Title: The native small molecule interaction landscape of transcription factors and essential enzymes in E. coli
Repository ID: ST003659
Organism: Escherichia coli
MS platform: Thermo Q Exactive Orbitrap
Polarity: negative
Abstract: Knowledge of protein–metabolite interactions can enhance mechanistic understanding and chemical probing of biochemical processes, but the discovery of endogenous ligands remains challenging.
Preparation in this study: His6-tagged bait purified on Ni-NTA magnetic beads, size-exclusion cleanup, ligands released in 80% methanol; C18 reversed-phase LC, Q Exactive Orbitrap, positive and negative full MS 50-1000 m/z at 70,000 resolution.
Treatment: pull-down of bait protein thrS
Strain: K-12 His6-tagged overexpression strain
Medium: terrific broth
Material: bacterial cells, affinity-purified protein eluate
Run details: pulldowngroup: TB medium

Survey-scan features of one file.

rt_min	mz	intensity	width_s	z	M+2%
8.12	449.043	3.9e4	14	-	-
8.14	216.087	5.0e4	29	-	-
8.14	327.108	4.3e4	6	-	-
8.14	241.180	4.0e4	16	-	-
8.16	136.990	4.7e4	18	-	-
8.16	138.018	4.5e4	10	-	-
8.18	235.170	1.2e5	44	-	-
8.18	220.146	7.3e4	79	-	-
8.18	275.204	7.0e4	36	-	-
8.18	309.170	5.2e4	11	-	-
8.18	274.137	4.6e4	7	-	-
8.18	130.086	4.3e4	20	-	-
8.18	341.233	3.9e4	10	-	-
8.20	177.091	4.6e4	23	-	-
8.20	247.118	4.4e4	13	-	-
8.24	373.045	7.3e4	13	-	-
8.24	381.337	4.9e4	7	-	-
8.24	167.033	4.1e4	19	-	-
8.26	138.055	5.3e4	8	-	-
8.26	407.229	5.1e4	42	-	-
8.26	201.039	5.0e4	57	-	-
8.26	186.030	4.7e4	14	-	-
8.26	385.223	4.4e4	18	-	-
8.28	525.218	5.8e4	11	-	-
8.28	293.124	5.4e4	61	-	-
8.30	339.290	5.9e4	11	-	-
8.30	181.086	5.7e4	26	-	-
8.30	153.018	4.5e4	12	-	-
8.32	167.037	1.3e5	5	-	-
8.32	601.395	1.1e5	5	-	-
8.34	177.040	1.1e5	5	-	-
8.34	387.166	7.6e4	30	-	-
8.36	523.472	1.1e5	6	-	-
8.36	355.340	1.0e5	19	-	-
8.36	341.251	9.7e4	50	-	-
8.36	169.016	8.7e4	20	-	-
8.36	297.170	8.4e4	25	-	-
8.36	325.165	7.8e4	25	-	-
8.36	315.181	7.4e4	55	-	-
8.36	265.034	7.3e4	11	-	-
8.36	313.238	6.5e4	18	-	-
8.36	445.242	6.2e4	11	-	-
8.36	461.257	6.2e4	20	-	-
8.36	431.228	6.0e4	44	-	-
8.36	389.181	5.3e4	49	-	-
8.38	535.472	9.6e4	5	-	-
8.38	125.899	8.0e4	11	-	-
8.38	242.111	6.5e4	27	-	-
8.38	237.113	6.0e4	45	-	-
8.40	141.091	7.5e4	75	-	-
8.40	399.202	6.6e4	50	-	-
8.40	179.070	6.4e4	57	-	-
8.42	227.055	5.6e4	26	-	-
8.42	285.171	5.3e4	36	-	-
8.44	130.991	6.4e4	7	-	-
8.46	1043.643	1.3e5	5	-	-
8.48	999.617	1.3e5	5	-	-
8.48	170.045	6.7e4	57	-	-
8.51	189.076	7.3e4	9	-	-
8.51	325.257	7.0e4	24	-	-
8.51	593.514	6.9e4	7	-	-
8.53	343.303	1.3e5	27	-	-
8.55	421.281	1.2e5	35	-	-
8.55	155.001	1.2e5	36	-	-
8.55	180.841	1.0e5	5	-	-
8.55	168.019	1.0e5	40	-	-
8.55	178.843	9.9e4	7	-	-
8.55	381.337	7.7e4	9	-	-
8.57	467.250	1.3e5	43	-	-
8.57	333.273	1.2e5	22	-	-
8.57	401.291	1.2e5	30	-	-
8.57	165.054	9.1e4	26	-	-
8.57	257.066	7.8e4	22	-	-
8.57	191.107	7.1e4	33	-	-
8.59	302.985	1.3e5	42	-	-
8.59	265.032	1.2e5	7	-	-
8.59	151.987	9.6e4	37	-	-
8.59	210.076	8.1e4	28	-	-
8.59	243.159	7.0e4	40	-	-
8.59	244.997	6.9e4	10	-	-
8.61	359.207	7.9e4	36	-	-
8.63	377.254	1.3e5	17	-	-
8.63	389.181	1.1e5	9	-	-
8.63	359.298	1.1e5	29	-	-
8.63	525.219	1.1e5	24	-	-
8.63	433.299	1.1e5	13	-	-
8.63	457.258	1.1e5	8	-	-
8.63	358.277	1.1e5	26	-	-
8.63	195.102	9.4e4	39	-	-
8.63	413.217	9.4e4	9	-	-
8.63	482.285	9.1e4	19	-	-
8.63	189.076	8.9e4	6	-	-
8.63	247.118	8.5e4	7	-	-
8.65	461.258	1.2e5	28	-	-
8.65	399.202	9.5e4	19	-	-
8.65	417.286	8.9e4	12	-	-
8.65	429.212	8.7e4	40	-	-
8.67	385.186	1.3e5	44	-	-
8.67	193.071	1.1e5	6	-	-
8.69	178.993	1.0e5	37	-	-
